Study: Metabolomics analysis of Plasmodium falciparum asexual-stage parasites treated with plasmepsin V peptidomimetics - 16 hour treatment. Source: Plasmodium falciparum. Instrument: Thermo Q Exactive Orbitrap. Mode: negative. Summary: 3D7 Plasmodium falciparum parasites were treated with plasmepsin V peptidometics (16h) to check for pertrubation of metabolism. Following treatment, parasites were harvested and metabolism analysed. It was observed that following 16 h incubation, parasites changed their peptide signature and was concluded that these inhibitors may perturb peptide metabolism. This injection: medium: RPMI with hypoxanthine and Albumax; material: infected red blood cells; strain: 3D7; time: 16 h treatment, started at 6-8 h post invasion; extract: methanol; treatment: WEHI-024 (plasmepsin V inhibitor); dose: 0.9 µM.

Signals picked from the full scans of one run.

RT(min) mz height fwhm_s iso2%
14.58 283.958 5.4e5 17 17
14.60 146.026 3.2e5 9 -
14.66 330.071 3.9e5 11 -
14.68 368.027 2.9e5 10 -
14.69 179.056 5.9e5 36 -
14.73 325.125 2.3e6 12 2
14.73 739.499 5.8e5 231 -
14.73 597.399 4.6e5 16 -
14.77 329.087 6.0e5 11 8
14.77 367.043 2.9e5 10 15
14.79 145.062 2.9e7 15 1
14.79 183.018 3.7e6 15 7
14.79 245.018 1.7e6 14 8
14.79 127.051 1.1e6 15 -
14.79 282.974 7.2e5 15 14
14.80 451.329 3.9e6 182 5
14.80 513.329 1.9e6 223 -
14.80 238.984 8.9e5 13 18
14.80 320.930 7.7e5 14 21
14.80 420.886 3.3e5 15 -
14.91 267.072 3.0e5 16 -
14.93 171.007 1.2e6 14 -
14.93 429.058 4.0e5 13 -
14.95 132.030 1.0e7 14 -
14.95 307.898 5.1e5 13 22
14.96 169.986 1.8e6 14 -
14.96 225.953 5.8e5 13 14
15.01 95.986 8.1e5 11 -
15.11 306.915 3.8e5 15 -
15.12 169.002 1.1e6 15 8
15.12 113.036 5.0e5 16 -
15.12 268.958 3.2e5 14 -
15.14 131.046 6.1e6 15 1
15.14 231.003 6.9e5 15 -
15.15 224.969 4.7e5 13 -
15.20 606.075 3.4e5 15 -
15.22 241.093 3.7e5 15 -
15.22 124.007 3.0e5 15 -
15.25 426.022 1.1e6 19 -
15.28 261.038 1.1e6 14 1
15.28 214.049 3.0e5 14 -
15.30 259.022 1.7e6 14 -
15.33 347.040 3.3e5 14 -
15.40 96.970 5.5e5 17 -
15.41 206.947 3.3e5 16 -
15.43 104.035 3.5e5 5 -
15.44 229.083 4.2e5 14 -
15.46 168.991 7.9e5 14 -
15.48 636.688 4.0e5 53 -
15.49 216.916 1.6e6 69 -
15.54 147.030 3.2e6 14 1
15.56 336.818 2.7e6 52 -
15.56 129.019 4.2e5 14 -
15.56 376.771 3.9e5 51 -
15.56 161.953 3.4e5 89 -
15.57 398.818 8.9e5 51 -
15.57 174.089 4.1e5 15 -
15.57 140.012 3.0e5 14 -
15.59 536.730 6.3e5 53 -
15.60 292.828 1.3e6 50 -
15.60 203.992 3.9e5 18 -
15.62 198.905 3.9e6 72 15
15.62 104.035 2.0e6 15 1
15.64 154.916 5.0e6 60 -
15.64 156.914 8.1e5 58 -
15.64 172.926 5.8e5 61 -
15.64 430.740 4.2e5 52 -
15.65 260.906 1.7e6 73 -
15.65 338.816 8.1e5 52 -
15.65 538.728 3.0e5 51 -
15.67 116.960 1.6e7 97 -
15.67 160.950 1.3e7 99 -
15.67 298.862 1.5e6 56 -
15.67 300.859 3.4e5 51 -
15.68 118.958 1.2e6 95 -
15.68 438.772 5.6e5 51 -
15.70 512.685 4.0e5 53 -
15.72 236.861 9.7e6 54 -
15.72 238.859 2.0e6 53 -
15.72 436.774 1.4e6 54 -
15.72 374.773 1.0e6 51 -
15.72 474.729 4.4e5 53 -
15.72 294.826 3.7e5 53 -
15.72 674.645 3.5e5 46 66
15.72 574.686 3.2e5 48 -
15.73 677.499 8.6e5 188 -
15.76 162.948 1.0e6 95 -
15.78 139.976 1.1e6 19 -
15.78 254.872 5.6e5 54 -
15.89 678.502 3.3e5 188 -
15.91 96.970 4.8e6 5 -
15.91 472.750 3.5e5 41 -
15.92 259.022 4.5e5 28 -
15.92 328.804 4.3e5 23 -
15.94 372.794 8.1e5 27 -
15.96 274.836 5.7e5 19 -
15.97 190.892 3.5e6 17 -
15.97 134.926 2.1e6 16 -
15.99 196.926 2.9e6 16 -
15.99 232.903 1.9e6 11 -
15.99 252.848 1.1e6 12 -
15.99 308.814 1.0e6 14 -
15.99 152.936 9.3e5 16 -
15.99 234.882 8.5e5 18 -
15.99 176.936 6.9e5 11 -
15.99 192.890 5.1e5 17 -
15.99 408.770 3.7e5 15 -
16.00 96.970 8.0e6 13 -
16.00 272.838 2.6e6 20 -
16.00 194.947 1.6e6 11 -
16.02 330.880 3.6e5 9 -
16.02 368.835 3.0e5 11 -
16.02 270.858 3.0e5 12 -
16.02 406.792 2.9e5 11 -
16.04 225.161 3.4e6 399 -
16.04 94.981 3.6e5 178 -
16.13 145.014 9.2e5 14 -
16.18 289.033 4.5e5 16 -
16.49 133.014 1.0e7 14 1
16.49 115.004 5.5e5 15 -
16.60 565.049 8.9e5 16 -
16.93 259.023 8.4e5 17 -
16.98 179.056 2.4e6 16 2
17.16 220.888 3.2e5 82 -
17.20 94.981 3.2e5 269 -
17.26 175.036 4.6e5 15 -
17.28 514.328 9.4e5 104 -
17.33 338.067 1.4e6 13 4
17.36 305.069 6.1e5 14 -
17.38 611.146 3.7e6 13 14
17.40 649.102 6.2e5 13 24
17.51 184.986 1.2e6 20 2
17.51 96.970 6.1e5 5 -
17.63 96.970 6.6e5 8 -
17.75 96.970 6.5e5 6 -
17.80 96.970 6.3e5 13 -
18.01 96.970 6.0e5 5 -
18.13 96.960 3.7e5 10 -
18.20 166.975 7.4e5 15 -
18.45 96.960 1.7e6 12 -
18.48 549.296 2.2e6 30 -
18.48 290.968 6.5e5 13 3
18.52 775.468 3.4e5 29 -
18.53 354.062 5.2e6 14 5
18.55 550.299 6.1e5 31 -
18.57 194.937 5.1e5 28 -
18.57 452.029 3.6e5 14 11
18.58 88.988 4.8e5 10 -
18.62 96.960 2.9e6 8 -
18.63 194.928 5.4e6 14 -
18.63 196.924 4.9e5 14 -
18.65 216.909 8.7e5 18 -
18.67 232.884 4.6e5 21 -
18.70 88.988 4.8e5 27 -
18.72 118.942 4.2e5 51 -
18.80 96.970 4.3e5 9 -
18.83 149.009 4.7e5 150 -
18.93 96.960 6.6e5 19 -
18.93 96.970 4.3e5 23 -
18.93 541.324 2.9e5 38 -
19.05 191.020 3.4e5 22 -
19.34 96.970 3.9e5 12 -
19.49 96.970 3.9e5 11 -
19.49 96.960 3.8e5 10 -
19.62 96.960 3.3e5 29 -
19.74 514.328 5.7e5 129 -
19.91 487.306 3.2e5 119 -
20.09 96.970 3.3e5 26 -
20.36 338.989 3.1e5 106 -
20.48 96.970 3.1e5 6 -
20.61 96.970 2.9e5 12 -
21.17 90.971 3.0e5 6 -
21.34 90.971 3.3e5 15 -
21.43 90.971 3.0e5 3 -
21.74 90.971 3.2e5 26 -
21.82 90.971 3.3e5 13 -
21.92 318.859 4.1e5 12 -
22.01 131.083 5.2e5 14 -
22.01 205.051 3.2e5 15 -
22.08 238.892 1.7e6 12 2
22.16 90.971 3.1e5 10 -
22.40 90.971 3.2e5 46 -
22.65 145.098 3.6e5 17 -
23.63 90.971 3.4e5 56 -
24.05 173.105 2.5e6 25 -
24.05 229.062 3.4e5 28 -
24.14 90.971 3.2e5 13 -
26.31 90.971 4.1e5 151 -
26.89 90.971 4.3e5 32 -
27.20 156.943 6.5e5 64 -
27.25 222.915 5.0e5 20 -
27.32 100.986 7.2e5 7 -
27.32 328.879 3.0e5 16 -
27.39 100.986 1.0e6 4 -
27.52 94.981 5.6e5 6 -
27.59 94.981 6.0e5 4 -
27.67 400.868 1.1e6 26 -
27.67 506.832 3.7e5 24 -
27.68 277.145 9.4e5 7 -
27.68 207.139 6.5e5 14 -
27.71 288.157 5.0e5 25 -
27.76 166.054 1.5e6 103 -
27.78 94.981 1.2e6 28 -
27.78 516.332 5.6e5 45 -
27.84 235.170 4.0e5 26 -
27.87 224.166 3.9e5 50 -
27.93 182.010 4.2e5 33 -
27.93 261.138 4.1e5 40 -
27.95 487.306 3.3e6 44 37
27.96 381.203 3.0e5 31 -
27.98 225.161 3.6e7 40 -
27.98 283.264 4.5e5 40 -
27.99 312.172 6.7e5 32 -
27.99 255.233 6.5e5 38 -
27.99 212.075 3.0e5 16 -
28.01 339.200 1.3e6 34 -
28.01 777.524 4.1e5 29 -
28.02 325.185 2.7e6 32 5
28.02 473.311 2.6e6 38 -
28.02 453.335 2.1e6 37 -
28.02 535.312 1.1e6 35 -
28.07 495.292 5.4e5 41 -
28.07 225.184 3.4e5 37 -
28.07 250.145 3.2e5 32 -
28.08 762.485 6.5e5 34 -
28.08 199.170 3.3e5 44 -
28.10 213.186 4.7e5 31 -
28.14 513.329 2.8e7 37 11
28.14 680.508 3.4e5 28 -
28.16 451.329 4.5e7 38 -
28.16 739.499 1.8e7 29 12
28.16 677.499 1.7e7 30 -
28.16 761.482 1.5e6 32 -
28.16 391.285 8.4e5 23 -
28.16 763.506 6.1e5 26 11
28.16 243.197 4.4e5 28 -
28.17 248.080 4.5e5 33 -
28.17 783.464 4.3e5 32 -
28.19 311.169 3.4e6 30 -
28.19 297.153 1.1e6 29 -
28.19 474.314 7.0e5 38 -
28.19 114.936 5.9e5 37 -
28.19 227.202 2.9e5 31 -
28.21 451.263 3.1e5 36 -
28.22 699.480 1.2e6 29 13
28.24 679.505 1.8e6 27 -
28.24 557.294 3.9e5 41 -
28.24 451.278 3.0e5 21 -
28.25 116.935 3.8e5 33 -
28.53 213.115 6.2e5 20 -
28.63 100.986 2.4e6 64 -
28.74 100.986 2.5e6 9 -
28.81 109.004 3.5e5 73 -
28.83 303.037 3.2e5 26 -
28.92 258.052 5.5e5 24 -
28.94 100.986 2.8e6 5 -
29.12 100.986 2.9e6 11 -
29.64 100.986 3.1e6 20 -
29.89 100.986 3.7e6 23 -
29.91 109.004 4.5e5 83 -
30.71 109.004 4.3e5 28 -
30.88 109.004 4.3e5 16 -
30.97 100.986 3.9e6 47 -
31.16 109.004 4.8e5 4 -
31.32 100.986 4.2e6 21 -
31.49 100.986 4.4e6 19 -
